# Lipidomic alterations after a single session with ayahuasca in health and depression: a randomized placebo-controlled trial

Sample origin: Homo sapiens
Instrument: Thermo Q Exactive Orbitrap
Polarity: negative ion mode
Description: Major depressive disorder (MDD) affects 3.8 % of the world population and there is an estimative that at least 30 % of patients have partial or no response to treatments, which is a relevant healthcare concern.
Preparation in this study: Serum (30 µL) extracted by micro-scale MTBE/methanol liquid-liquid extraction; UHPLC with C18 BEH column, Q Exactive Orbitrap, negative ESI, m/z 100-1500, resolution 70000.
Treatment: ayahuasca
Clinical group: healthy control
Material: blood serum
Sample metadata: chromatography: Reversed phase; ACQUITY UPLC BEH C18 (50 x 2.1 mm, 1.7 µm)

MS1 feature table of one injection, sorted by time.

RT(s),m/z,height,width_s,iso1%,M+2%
786,141.0532,1.7e5,9,-,-
786,267.1240,1.7e5,9,-,-
787,618.2986,3.8e5,15,-,-
787,116.9286,3.1e5,44,-,-
787,286.9691,1.9e5,14,-,-
787,166.0873,1.5e5,9,-,-
788,361.2237,2.1e5,5,-,-
788,417.2496,1.5e5,3,-,-
788,489.2480,2.7e5,20,-,-
788,130.9922,2.6e5,18,-,-
788,261.0981,2.2e5,6,-,-
788,298.2470,1.8e5,4,-,-
789,323.0212,3.5e5,30,-,-
789,334.9174,2.9e5,15,-,-
789,491.2465,2.4e5,10,-,-
789,619.3002,2.4e5,7,-,-
789,445.2579,2.3e5,10,-,-
789,742.5394,2.1e5,12,-,-
789,233.1031,1.7e5,27,-,-
790,141.0111,3.6e5,10,-,-
790,187.0613,3.2e5,39,-,-
790,140.9128,2.0e5,12,-,-
790,116.9209,1.5e5,6,-,-
790,163.0401,1.3e5,4,-,-
791,364.9785,3.2e5,13,-,-
791,338.9373,3.1e5,14,-,-
791,475.2550,2.4e5,7,-,-
791,307.9978,2.3e5,12,-,-
791,122.0329,1.6e5,17,-,-
791,355.1767,1.3e5,7,-,-
791,198.9756,3.9e5,14,-,-
791,101.0608,2.0e5,7,-,-
791,200.9728,2.0e5,6,-,-
791,437.0264,1.8e5,7,-,-
791,252.9145,1.8e5,5,-,-
792,541.3231,4.0e5,23,-,-
792,414.9234,3.6e5,17,-,-
792,285.1708,1.9e5,6,-,-
792,145.0870,1.8e5,20,-,-
792,180.0667,1.7e5,9,-,-
792,373.2235,1.4e5,6,-,-
793,444.9848,4.1e5,9,-,-
793,250.9173,2.5e5,27,-,-
793,159.1026,2.3e5,34,-,-
793,144.1111,2.2e5,14,-,-
793,387.1660,1.7e5,12,-,-
793,141.0215,3.9e5,15,-,-
793,441.9425,3.5e5,14,-,-
793,602.9743,3.2e5,12,-,-
793,365.9561,2.6e5,12,-,-
793,241.0567,2.5e5,25,-,-
793,271.1555,2.2e5,27,-,-
793,385.1875,2.0e5,10,-,-
793,389.2183,1.9e5,11,-,-
793,206.9946,1.8e5,15,-,-
793,399.2386,1.7e5,6,-,-
793,287.1867,1.7e5,12,-,-
793,472.0038,1.6e5,7,-,-
794,547.9902,3.2e5,14,-,-
794,125.0432,3.1e5,16,-,-
794,416.9205,2.6e5,12,-,-
794,286.0032,2.6e5,48,-,-
794,301.2022,1.9e5,10,-,-
794,289.1658,1.8e5,9,-,-
794,473.2384,1.5e5,5,-,-
795,390.0009,3.8e5,14,-,-
795,359.9395,3.7e5,22,-,-
795,193.9620,3.6e5,18,-,-
795,255.0488,3.1e5,9,-,-
795,225.9947,2.9e5,17,-,-
795,225.0380,2.8e5,6,-,-
795,197.0821,2.6e5,6,-,-
795,547.3113,2.5e5,14,-,-
795,257.0519,2.4e5,13,-,-
795,125.0608,2.2e5,33,-,-
795,413.2197,2.2e5,9,-,-
795,592.2812,2.1e5,15,-,-
795,551.3445,2.1e5,8,-,-
795,283.1186,2.0e5,23,-,-
796,376.9545,3.2e5,14,-,-
796,616.3259,2.6e5,7,-,-
796,247.1187,2.3e5,50,-,-
796,551.0325,2.3e5,12,-,-
796,750.5443,2.2e5,7,-,-
796,367.2855,2.2e5,9,-,-
796,229.0717,2.2e5,19,-,-
796,277.9363,2.2e5,33,-,-
796,479.3230,2.1e5,9,-,-
796,709.0209,2.1e5,11,-,-
796,522.9680,2.0e5,13,-,-
796,315.0401,1.9e5,9,-,-
796,523.9454,1.7e5,10,-,-
796,201.0205,1.6e5,6,-,-
796,343.0370,1.6e5,4,-,-
796,452.2944,3.9e5,14,-,-
796,492.9616,2.2e5,12,-,-
796,251.0537,2.2e5,6,-,-
796,937.8965,2.0e5,10,-,-
796,199.0529,2.0e5,9,-,-
796,150.0560,1.7e5,9,-,-
796,376.1959,1.5e5,10,-,-
797,613.0028,3.0e5,6,-,-
797,818.5916,3.0e5,27,-,-
797,303.0399,2.7e5,12,-,-
797,443.0458,2.5e5,17,-,-
797,100.9336,2.4e5,45,-,-
797,385.0431,2.4e5,9,-,-
797,656.9679,2.2e5,6,-,-
797,447.2237,2.1e5,6,-,-
797,101.0608,2.0e5,8,-,-
797,340.9874,1.8e5,5,-,-
797,297.0083,1.7e5,6,-,-
798,169.0507,4.1e5,19,-,-
798,615.3241,3.8e5,14,-,-
798,332.9206,3.8e5,17,-,-
798,220.9810,2.4e5,16,-,-
798,320.9972,2.3e5,6,-,-
798,242.0284,2.2e5,8,-,-
798,422.9910,2.1e5,6,-,-
798,187.1341,1.9e5,3,-,-
798,269.1394,1.9e5,6,-,-
798,208.9347,3.6e5,13,-,-
798,250.9816,2.5e5,18,-,-
798,455.0133,2.3e5,6,-,-
798,425.0534,2.2e5,22,-,-
798,405.2131,2.1e5,4,-,-
798,496.9265,2.0e5,10,-,-
798,194.9887,1.9e5,17,-,-
798,397.0432,1.6e5,5,-,-
799,318.9954,4.1e5,13,-,-
799,389.0767,2.9e5,20,-,-
799,203.0094,2.9e5,14,-,-
799,431.0299,2.9e5,16,-,-
799,396.9310,2.6e5,6,-,-
799,358.9461,2.5e5,10,-,-
799,361.2236,1.6e5,4,-,-
800,224.0234,3.9e5,13,-,-
800,209.0044,3.2e5,16,-,-
800,385.0023,3.1e5,24,-,-
800,483.0016,3.1e5,12,-,-
800,199.0614,2.9e5,16,-,-
800,141.0244,2.9e5,9,-,-
800,196.9516,2.2e5,13,-,-
800,448.0378,2.0e5,10,-,-
801,237.9928,3.8e5,19,-,-
801,558.9873,3.4e5,16,-,-
801,117.0558,2.6e5,44,-,-
801,140.9723,2.6e5,21,-,-
801,543.2841,2.3e5,9,-,-
801,367.0290,2.3e5,20,-,-
801,367.9965,1.9e5,10,-,-
801,309.0319,4.3e5,23,-,-
801,342.9492,4.1e5,12,-,-
801,301.0777,3.5e5,22,-,-
801,129.9758,2.7e5,13,-,-
801,412.9503,2.1e5,8,-,-
801,102.9569,2.0e5,4,-,-
801,692.9984,1.6e5,8,-,-
802,254.9611,3.7e5,19,-,-
802,314.9282,2.9e5,12,-,-
802,328.8847,2.6e5,8,-,-
802,260.9816,2.2e5,9,-,-
802,122.0612,2.2e5,19,-,-
802,352.9782,2.2e5,10,-,-
802,359.2076,2.0e5,7,-,-
802,357.1558,1.8e5,7,-,-
802,285.0654,1.6e5,11,-,-
803,274.9717,3.4e5,15,-,-
803,183.0331,3.0e5,17,-,-
803,205.9621,2.8e5,11,-,-
803,552.9707,2.7e5,15,-,-
803,211.1339,2.1e5,9,-,-
803,523.3307,2.1e5,11,-,-
803,270.9751,2.1e5,7,-,-
803,569.9514,1.5e5,11,-,-
803,434.9481,3.9e5,15,-,-
803,178.9430,3.5e5,10,-,-
803,688.9892,3.4e5,14,-,-
803,366.0338,3.2e5,24,-,-
803,188.9719,2.9e5,11,-,-
803,351.0162,2.7e5,13,-,-
803,516.9349,2.7e5,12,-,-
803,510.9184,2.6e5,10,-,-
803,560.9886,2.6e5,12,-,-
803,623.9760,2.3e5,16,-,-
803,678.9581,2.3e5,12,-,-
803,260.9461,2.1e5,7,-,-
803,386.9830,2.1e5,7,-,-
803,380.0048,1.8e5,10,-,-
804,424.9522,3.4e5,14,-,-
804,255.9487,2.6e5,4,-,-
804,353.1373,2.1e5,14,-,-
804,239.1289,1.9e5,10,-,-
805,541.9730,3.7e5,20,-,-
805,258.9842,3.6e5,19,-,-
805,519.0313,3.6e5,16,-,-
805,174.9924,3.5e5,31,-,-
805,412.8963,2.3e5,9,-,-
805,256.9461,2.0e5,8,-,-
805,327.2541,1.8e5,7,-,-
805,317.1243,1.6e5,6,-,-
805,369.9683,1.5e5,9,-,-
806,427.0023,3.7e5,13,-,-
806,748.9199,3.3e5,10,-,-
806,785.0073,3.0e5,15,-,-
806,580.9698,2.6e5,11,-,-
806,206.9805,2.2e5,17,-,-
806,327.1451,1.9e5,18,-,-
806,525.0199,1.8e5,15,-,-
806,754.9372,4.3e5,11,-,-
806,672.9351,3.5e5,11,-,-
806,509.0051,3.2e5,10,-,-
806,610.9956,2.8e5,13,-,-
806,542.9916,2.8e5,20,-,-
806,738.9604,2.7e5,11,-,-
806,832.9132,2.7e5,12,-,-
806,529.0376,2.5e5,10,-,-
806,764.9748,2.1e5,8,-,-
806,198.1135,1.9e5,21,-,-
806,125.0431,1.8e5,10,-,-
806,346.9963,1.7e5,6,-,-
807,682.9726,4.4e5,9,-,-
807,443.0154,4.2e5,19,-,-
807,554.9722,3.9e5,9,-,-
807,361.9897,3.7e5,17,-,-
807,189.9796,3.0e5,25,-,-
807,276.9315,2.9e5,9,-,-
807,516.9517,2.9e5,13,-,-
807,425.0406,2.3e5,15,-,-
807,584.9912,2.1e5,10,-,-
807,418.9698,1.8e5,7,-,-
808,314.9803,3.9e5,26,-,-
808,518.9658,3.5e5,9,-,-
808,502.9886,3.1e5,7,-,-
808,336.9661,3.0e5,20,-,-
808,636.9751,2.6e5,10,-,-
808,462.9690,2.5e5,11,-,-
808,445.2442,2.1e5,18,-,-
808,382.9822,2.0e5,13,-,-
809,352.9449,4.3e5,14,-,-
809,814.9450,3.9e5,8,-,-
809,590.9398,3.6e5,12,-,-
809,536.9746,3.4e5,13,-,-
809,416.9742,3.3e5,20,-,-
809,732.9453,3.2e5,7,-,-
809,194.9279,2.6e5,7,-,-
809,365.1372,2.3e5,15,-,-
809,141.0625,2.1e5,14,-,-
809,700.9806,2.1e5,10,-,-
809,336.9520,1.8e5,15,-,-
809,618.9773,3.4e5,12,-,-
809,535.9560,2.1e5,12,-,-
809,234.1580,1.7e5,12,-,-
810,756.9959,4.3e5,13,-,-
810,157.0356,2.6e5,21,-,-
810,860.9935,2.4e5,11,-,-
810,496.2406,1.7e5,13,-,-
810,409.1637,1.5e5,7,-,-
810,303.1451,1.2e5,12,-,-
810,161.0455,1.1e5,7,-,-
811,264.9462,3.9e5,20,-,-
811,763.0131,2.7e5,4,-,-
811,520.9972,2.0e5,4,-,-
811,503.0246,1.8e5,7,-,-
811,389.1819,1.8e5,17,-,-
811,515.3008,1.5e5,4,-,-
811,467.2881,1.5e5,7,-,-
811,213.1135,1.5e5,7,-,-
811,376.9873,3.5e5,10,-,-
811,363.0076,2.8e5,12,-,-
811,503.2864,2.0e5,4,-,-
811,421.0509,1.9e5,11,-,-
811,403.2336,1.7e5,6,-,-
812,141.0112,2.8e5,10,-,-
812,301.0023,2.2e5,24,-,-
812,502.0283,1.8e5,13,-,-
813,472.9695,3.5e5,20,-,-
813,401.2179,2.3e5,12,-,-
813,691.9740,2.3e5,16,-,-
814,217.0202,2.9e5,23,-,-
814,333.1556,2.0e5,13,-,-
814,217.0757,1.9e5,15,-,-
814,468.3064,1.7e5,8,-,-
814,415.1971,1.2e5,15,-,-
814,234.9757,2.1e5,15,-,-
814,451.0436,1.9e5,5,-,-
814,616.9888,1.8e5,9,-,-
814,212.1292,1.5e5,12,-,-
814,429.2130,1.4e5,5,-,-
814,283.1552,1.4e5,13,-,-
815,219.9991,3.3e5,26,-,-
815,417.2129,2.3e5,15,-,-
815,243.1603,2.0e5,7,-,-
815,379.9885,1.6e5,16,-,-
815,403.1972,1.6e5,10,-,-
815,225.1134,1.5e5,8,-,-
815,391.1977,1.5e5,7,-,-
815,417.2496,1.4e5,10,-,-
815,299.1866,1.0e5,4,-,-
816,447.2243,1.9e5,7,-,-
816,245.1032,1.3e5,10,-,-
816,361.9800,1.1e5,4,-,-
817,125.9000,2.2e5,10,-,-
817,403.2701,1.5e5,4,-,-
817,343.1764,1.6e5,7,-,-
817,128.0353,1.0e5,4,-,-
817,345.2282,8.6e4,16,-,-
818,371.2078,1.6e5,10,-,-
818,757.9981,1.4e5,7,-,-
818,301.2025,1.4e5,10,-,-
818,517.3016,1.3e5,5,-,-
818,211.0978,1.1e5,7,-,-
818,127.0765,9.4e4,7,-,-
819,751.5683,4.0e5,4,-,-
819,415.2339,2.9e5,15,-,-
819,145.0869,1.9e5,10,-,-
819,478.2301,1.6e5,6,-,-
819,510.3285,1.6e5,3,-,-
819,393.1693,1.3e5,7,-,-
819,508.2401,1.3e5,3,-,-
819,401.1819,9.4e4,5,-,-
819,221.0666,8.8e4,10,-,-
820,141.0111,2.9e5,7,-,-
820,405.2130,1.5e5,14,-,-
820,289.1299,1.1e5,8,-,-
820,461.2394,9.4e4,8,-,-
820,359.0840,8.4e4,10,-,-
820,141.0228,3.3e5,16,-,-
820,136.8631,3.0e5,14,-,-
820,216.9149,2.5e5,10,-,-
820,431.2288,2.5e5,15,-,-
820,552.2659,1.7e5,6,-,-
820,450.1984,1.6e5,6,-,-
820,361.1871,1.6e5,7,-,-
820,433.2081,1.5e5,7,-,-
820,457.2807,1.3e5,5,-,-
820,113.0245,9.4e4,13,-,-
821,451.2111,2.4e5,9,-,-
821,536.2713,1.9e5,6,-,-
821,494.2240,1.8e5,10,-,-
821,409.1637,1.7e5,7,-,-
821,519.2802,1.5e5,13,-,-
821,213.0157,1.4e5,7,-,-
821,429.2491,1.4e5,13,-,-
821,407.1841,1.3e5,6,-,-
821,375.2388,1.2e5,7,-,-
821,301.1295,1.1e5,4,-,-
821,533.2971,9.9e4,5,-,-
822,141.0247,1.5e5,6,-,-
822,100.9335,1.0e5,7,-,-
823,216.9195,2.9e5,8,-,-
823,347.0658,1.3e5,8,-,-
823,209.0044,9.7e4,5,-,-
823,197.1184,9.6e4,12,-,-
823,125.9002,2.6e5,14,-,-
823,174.0019,2.1e5,7,-,-
823,247.0137,1.9e5,13,-,-
823,434.9325,1.1e5,12,-,-
823,224.0231,1.1e5,11,-,-
823,473.2387,9.1e4,6,-,-
823,280.2363,8.7e4,15,-,-
824,385.0020,8.8e4,7,-,-
825,173.0818,2.4e5,11,-,-
825,171.0274,1.5e5,8,-,-
825,140.9726,1.4e5,11,-,-
825,137.0356,8.4e4,13,-,-
825,352.9175,3.7e5,5,-,-
825,358.9345,2.9e5,5,-,-
825,158.9888,8.1e4,10,-,-
826,440.9373,1.7e5,4,-,-
826,260.9537,1.0e5,5,-,-
826,598.9261,9.5e4,3,-,-
826,255.1605,7.1e4,13,-,-
827,178.9632,3.5e5,7,-,-
827,117.0194,3.1e5,6,-,-
827,282.9483,1.8e5,6,-,-
827,241.0567,1.4e5,6,-,-
827,178.9507,1.4e5,4,-,-
827,516.9231,1.3e5,4,-,-
827,292.9052,9.1e4,3,-,-
827,230.0280,8.0e4,4,-,-
827,364.9514,7.9e4,4,-,-
827,311.2594,6.6e4,12,-,-
827,522.9397,6.6e4,3,-,-
828,260.8735,8.5e4,6,-,-
828,216.9096,8.0e4,4,-,-
828,299.1864,7.4e4,5,-,-
829,279.9180,1.1e5,15,-,-
829,225.7958,1.0e5,9,-,-
829,213.1135,8.1e4,7,-,-
829,148.9701,1.7e5,11,-,-
830,311.2956,9.2e4,3,-,-
831,229.1809,7.2e4,8,-,-
832,256.2001,7.3e4,10,-,-
832,507.3540,7.3e4,3,-,-
832,411.3482,7.0e4,8,-,-
832,248.0800,6.8e4,9,-,-
834,217.0863,7.4e4,4,-,-
834,341.2696,6.7e4,11,-,-
837,125.9003,1.6e5,6,-,-
